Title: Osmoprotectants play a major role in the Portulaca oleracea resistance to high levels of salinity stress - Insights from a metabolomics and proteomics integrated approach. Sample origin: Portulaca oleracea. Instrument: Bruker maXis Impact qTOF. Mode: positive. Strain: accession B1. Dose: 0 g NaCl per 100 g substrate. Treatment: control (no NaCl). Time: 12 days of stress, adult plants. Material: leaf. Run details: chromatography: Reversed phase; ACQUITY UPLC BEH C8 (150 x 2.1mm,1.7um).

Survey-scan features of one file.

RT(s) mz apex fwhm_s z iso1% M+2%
6 804.8 3.2e4 3 1 13 -
6 157.1 2.7e4 4 - - -
6 975.3 9.6e3 3 - - -
6 997.5 9.2e3 3 - - -
6 952.1 8.6e3 3 - - -
6 737.4 5.4e3 3 - - -
6 702.9 1.0e5 4 1 12 5
6 838.8 8.2e4 4 1 14 5
6 906.8 5.7e4 3 1 14 6
6 940.8 2.6e4 3 1 18 11
6 736.9 2.2e4 3 1 14 -
6 839.3 9.6e3 2 1 15 -
6 907.3 9.3e3 3 1 14 -
6 805.3 8.9e3 3 - - -
6 941.3 8.5e3 3 - - -
6 929.5 8.2e3 3 - - -
6 771.4 7.1e3 3 - - -
6 884.2 4.9e3 3 - - -
6 997.8 4.9e3 3 1 30 -
6 975.1 4.4e3 3 1 34 -
6 952.5 3.9e3 3 1 43 -
6 907.2 3.0e3 3 1 43 -
7 872.8 3.3e4 3 1 15 9
7 635.9 8.9e3 3 1 37 -
7 929.8 4.3e3 3 1 30 -
7 975.5 3.2e3 3 - - -
7 271.0 3.6e3 4 - - -
8 140.1 6.7e3 5 - - -
11 121.1 5.4e3 36 - - -
23 84.1 3.1e3 37 - - -
32 224.1 5.9e3 36 - - -
35 118.1 6.1e3 35 - - -
42 97.0 8.3e3 1 - - -
43 185.1 2.1e4 1 - - -
43 98.0 4.2e3 1 - - -
43 190.1 3.7e3 2 - - -
44 83.0 3.3e3 5 - - -
44 259.0 8.1e4 1 - - -
44 189.1 5.5e4 2 - - -
44 299.0 6.8e3 2 - - -
44 204.0 3.7e3 3 - - -
44 175.1 3.4e3 2 - - -
45 88.5 5.5e4 6 - - -
45 205.1 4.2e4 2 - - -
45 241.0 3.7e4 2 - - -
45 99.0 1.8e4 3 - - -
45 169.1 3.5e3 5 - - -
45 442.0 6.8e3 2 - - -
45 259.0 1.3e5 1 1 30 -
45 108.1 3.3e4 6 - - -
45 80.0 3.0e4 6 - - -
45 100.0 9.5e3 6 - - -
45 97.0 6.6e3 5 - - -
45 135.1 6.4e3 6 - - -
45 514.9 6.1e3 4 - - -
45 515.9 4.8e3 4 - - -
45 444.0 4.2e3 3 - - -
45 101.0 4.0e3 5 - - -
45 431.9 3.0e3 2 - - -
46 189.1 8.1e4 4 1 18 14
46 99.6 5.4e4 6 - - -
46 87.0 4.9e4 5 1 13 -
46 97.0 4.1e4 6 - - -
46 110.0 3.5e4 5 1 8 -
46 201.0 3.2e4 4 - - -
46 243.0 3.0e4 4 1 16 -
46 105.0 2.9e4 5 - - -
46 640.9 2.6e4 4 1 64 -
46 82.5 2.1e4 5 - - -
46 80.5 1.6e4 6 - - -
46 441.0 1.2e4 4 - - -
46 221.0 1.1e4 4 1 17 -
46 642.9 1.1e4 4 1 50 28
46 245.0 1.0e4 4 1 22 -
46 443.0 8.2e3 4 - - -
46 525.9 6.8e3 4 - - -
46 83.0 5.9e3 5 - - -
46 288.0 5.8e3 4 - - -
46 315.0 5.7e3 3 - - -
46 411.9 5.5e3 4 - - -
46 106.0 5.1e3 5 - - -
46 184.0 4.7e3 4 - - -
46 224.0 4.6e3 4 - - -
46 583.4 4.3e3 4 - - -
46 75.5 4.3e3 4 - - -
46 382.9 4.2e3 3 - - -
46 554.9 3.9e3 3 - - -
46 335.0 3.8e3 4 - - -
46 373.0 3.7e3 3 - - -
46 445.0 3.6e3 4 - - -
46 173.1 3.4e3 5 - - -
46 145.0 4.5e5 5 1 14 12
46 127.0 3.8e5 4 1 13 21
46 147.1 1.9e5 5 1 15 13
46 187.1 1.7e5 4 1 19 -
46 261.0 1.1e5 4 1 29 29
46 88.0 9.7e4 5 - - -
46 165.1 5.0e4 5 1 15 16
46 241.0 4.7e4 2 - - -
46 91.0 4.6e4 5 - - -
